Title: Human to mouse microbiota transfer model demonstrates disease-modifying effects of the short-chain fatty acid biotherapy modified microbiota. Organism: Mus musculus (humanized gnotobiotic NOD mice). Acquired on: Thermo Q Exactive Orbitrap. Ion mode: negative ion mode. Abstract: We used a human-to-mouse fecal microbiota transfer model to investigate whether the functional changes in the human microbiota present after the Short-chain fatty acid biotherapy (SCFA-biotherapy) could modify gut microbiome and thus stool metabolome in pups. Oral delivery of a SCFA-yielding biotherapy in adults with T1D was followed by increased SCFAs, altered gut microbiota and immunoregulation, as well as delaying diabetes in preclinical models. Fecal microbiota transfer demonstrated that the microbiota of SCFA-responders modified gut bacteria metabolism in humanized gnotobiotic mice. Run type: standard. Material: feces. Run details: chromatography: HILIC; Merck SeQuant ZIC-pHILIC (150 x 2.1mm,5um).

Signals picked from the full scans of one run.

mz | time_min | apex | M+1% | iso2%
367.919 | 11.81 | 2.3e5 | - | -
347.923 | 11.81 | 2.1e5 | - | -
400.905 | 11.82 | 1.9e5 | - | -
189.017 | 11.84 | 3.0e5 | - | -
242.078 | 11.89 | 2.6e5 | 12 | -
355.873 | 11.98 | 1.7e5 | - | -
160.040 | 12.03 | 2.5e5 | - | -
243.062 | 12.04 | 1.1e6 | 10 | 3
204.030 | 12.06 | 1.7e6 | 12 | -
718.760 | 12.07 | 2.2e5 | 14 | -
128.072 | 12.25 | 1.0e6 | 8 | -
272.922 | 12.39 | 2.5e5 | - | -
116.072 | 12.41 | 5.9e5 | 5 | -
408.855 | 12.42 | 1.7e5 | - | -
294.903 | 12.45 | 1.2e6 | - | -
195.030 | 12.45 | 4.1e5 | 13 | -
440.860 | 12.47 | 6.5e5 | - | -
367.882 | 12.47 | 6.4e5 | - | -
612.796 | 12.47 | 6.3e5 | - | -
105.019 | 12.49 | 1.4e6 | 3 | -
506.832 | 12.52 | 6.0e5 | - | -
824.725 | 12.52 | 4.6e5 | - | -
930.688 | 12.53 | 2.4e5 | - | -
347.886 | 12.55 | 8.9e5 | - | -
268.924 | 12.55 | 2.3e5 | - | -
140.978 | 12.61 | 8.6e5 | - | -
283.069 | 12.61 | 3.8e5 | - | -
282.084 | 12.66 | 2.4e6 | 11 | 2
184.968 | 12.66 | 2.0e6 | - | -
304.066 | 12.68 | 2.2e5 | - | -
165.019 | 12.68 | 1.9e5 | - | -
152.035 | 12.69 | 2.1e5 | - | -
100.986 | 12.71 | 7.2e6 | 2 | 1
484.850 | 12.75 | 3.2e5 | - | -
122.968 | 12.80 | 1.4e6 | - | -
312.914 | 12.83 | 5.8e5 | - | -
400.868 | 12.85 | 2.2e6 | - | -
334.896 | 12.85 | 1.5e6 | - | -
206.950 | 12.85 | 9.7e5 | - | -
166.957 | 12.86 | 9.0e5 | - | -
